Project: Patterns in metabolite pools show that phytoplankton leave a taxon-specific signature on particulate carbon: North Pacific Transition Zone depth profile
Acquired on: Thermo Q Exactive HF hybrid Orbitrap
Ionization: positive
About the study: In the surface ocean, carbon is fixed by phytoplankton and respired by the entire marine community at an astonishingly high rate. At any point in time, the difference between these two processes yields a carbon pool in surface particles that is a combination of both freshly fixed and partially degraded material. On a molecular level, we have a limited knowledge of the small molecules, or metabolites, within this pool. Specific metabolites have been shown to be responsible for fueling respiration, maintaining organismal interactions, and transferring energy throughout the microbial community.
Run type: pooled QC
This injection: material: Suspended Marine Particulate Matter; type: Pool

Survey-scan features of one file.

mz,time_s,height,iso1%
102.055,443,1.2e5,-
458.882,443,1.0e5,-
130.123,443,8.8e4,-
115.123,443,8.4e4,-
221.897,444,9.9e4,-
456.884,444,9.3e4,-
140.118,444,7.8e4,-
118.039,444,7.8e4,-
117.967,445,1.1e5,-
221.035,445,7.3e4,-
102.034,445,7.1e4,-
176.139,446,1.7e5,-
125.090,446,1.5e5,-
329.174,446,1.2e5,-
435.166,446,6.3e4,-
140.068,447,1.5e5,-
199.093,447,1.3e5,-
227.489,447,1.2e5,-
193.155,447,1.1e5,-
181.097,447,7.5e4,-
508.158,447,7.2e4,-
382.200,447,5.9e4,-
439.211,447,5.8e4,-
400.973,447,5.2e4,-
329.622,447,4.2e4,-
94.546,448,1.4e5,-
166.083,448,8.7e4,-
130.134,448,8.1e4,-
309.967,448,7.8e4,-
169.097,448,6.7e4,-
69.045,449,1.6e5,-
118.205,449,9.8e4,-
113.084,449,5.9e4,-
105.066,450,9.0e4,-
275.143,450,6.9e4,-
207.018,450,5.5e4,-
190.107,451,1.5e5,-
156.077,451,1.5e5,-
247.166,451,1.4e5,-
425.178,451,9.7e4,-
168.077,451,8.7e4,-
229.118,451,7.2e4,-
195.088,451,7.1e4,-
339.920,451,6.4e4,-
193.109,451,6.3e4,-
782.238,451,5.8e4,-
384.221,451,5.6e4,-
200.103,451,3.9e4,-
235.081,452,9.9e4,-
152.047,452,7.3e4,-
217.108,452,7.3e4,-
187.004,452,6.5e4,-
246.134,452,6.5e4,-
399.911,452,6.5e4,-
126.074,452,6.0e4,-
194.129,452,5.3e4,-
236.910,452,5.1e4,-
216.124,452,4.2e4,-
134.118,452,6.4e4,-
72.045,452,5.6e4,-
182.117,452,4.5e4,-
336.326,452,4.0e4,-
115.050,453,5.3e4,-
179.093,453,5.1e4,-
138.091,453,3.6e4,-
182.129,453,3.3e4,-
242.150,454,1.4e5,-
183.077,454,7.9e4,-
164.082,454,6.9e4,-
329.125,454,6.8e4,-
196.108,454,4.5e4,-
194.092,454,3.9e4,-
416.987,456,4.9e4,-
170.129,456,4.5e4,-
249.185,456,4.3e4,-
202.108,456,4.3e4,-
277.199,456,4.2e4,-
179.118,456,3.9e4,-
131.162,456,3.7e4,-
136.022,456,3.5e4,-
196.144,456,3.5e4,-
187.097,456,3.2e4,-
60.056,456,3.2e4,-
156.991,456,3.1e4,-
142.098,457,8.3e4,-
85.040,457,6.4e4,-
136.062,457,4.5e4,-
177.077,457,3.8e4,-
161.096,457,3.3e4,-
145.979,458,1.1e5,-
268.104,458,8.9e4,-
198.076,458,8.7e4,-
164.118,458,4.7e4,-
219.124,458,3.6e4,-
274.274,458,3.5e4,-
92.071,458,3.4e4,-
158.154,459,6.6e4,-
161.092,459,3.7e4,-
82.066,459,3.4e4,-
218.103,459,3.1e4,-
167.081,460,5.5e4,-
100.051,460,4.4e4,-
240.171,460,3.5e4,-
169.108,460,3.5e4,-
135.102,460,3.2e4,-
176.118,460,3.0e4,-
204.113,460,3.0e4,-
134.071,462,6.1e4,-
192.138,462,3.3e4,-
170.100,462,2.9e4,-
156.113,463,3.0e4,-
193.020,463,5.4e4,-
145.076,463,4.2e4,-
210.112,463,4.1e4,-
142.123,463,3.4e4,-
411.989,463,3.0e4,-
276.093,465,1.1e5,-
132.965,465,7.7e4,-
313.143,465,5.6e4,-
285.181,465,4.1e4,-
615.262,465,4.0e4,-
281.149,465,3.4e4,-
283.165,465,3.0e4,-
146.081,466,6.1e4,-
211.144,466,4.1e4,-
149.071,466,4.1e4,-
226.180,466,4.1e4,-
281.888,466,3.8e4,-
187.999,466,3.5e4,-
154.061,466,3.3e4,-
332.185,466,3.1e4,-
284.295,466,3.1e4,-
168.044,466,3.0e4,-
191.089,467,3.6e4,-
340.165,467,3.4e4,-
242.106,468,1.7e5,-
138.136,468,7.1e4,-
208.116,468,5.2e4,-
102.075,468,3.3e4,-
150.091,468,3.0e4,-
219.899,469,9.8e4,-
93.138,469,6.2e4,-
82.053,469,5.7e4,-
232.137,469,3.8e4,-
126.055,469,3.8e4,-
539.712,469,3.7e4,-
167.118,469,3.7e4,-
218.128,469,2.8e4,-
126.111,469,2.8e4,-
227.487,470,4.1e4,-
128.107,470,4.0e4,-
274.151,471,1.3e5,-
135.067,471,6.8e4,-
447.161,471,4.3e4,-
333.081,471,4.2e4,-
405.200,471,3.9e4,-
394.189,471,3.5e4,-
197.129,471,2.8e4,-
152.071,472,9.5e4,-
198.124,472,9.0e4,-
133.076,472,6.1e4,-
91.030,472,5.1e4,-
99.092,472,4.2e4,-
136.076,472,4.2e4,-
330.141,472,4.1e4,-
261.160,472,3.5e4,-
103.051,472,3.4e4,-
153.139,472,3.2e4,-
269.088,472,1.4e5,-
277.088,472,9.5e4,-
578.274,472,6.7e4,-
550.708,472,5.3e4,-
467.134,472,4.9e4,-
428.275,472,4.7e4,-
249.123,472,3.5e4,-
130.967,473,1.6e5,-
274.057,473,1.1e5,-
211.299,473,6.1e4,-
212.895,473,5.7e4,-
188.128,473,5.5e4,-
121.072,473,5.5e4,-
216.124,473,5.2e4,-
323.175,473,4.4e4,-
329.622,473,4.3e4,-
177.077,473,4.1e4,-
172.097,473,4.0e4,-
219.124,473,3.8e4,-
137.637,473,3.8e4,-
218.139,473,3.7e4,-
485.132,473,3.5e4,-
155.118,473,3.3e4,-
176.118,473,2.8e4,-
172.133,474,7.6e4,-
291.069,474,7.1e4,-
198.112,474,3.8e4,-
182.129,474,3.7e4,-
85.051,474,3.4e4,-
396.036,474,2.9e4,-
143.067,475,7.9e4,-
124.076,475,5.9e4,-
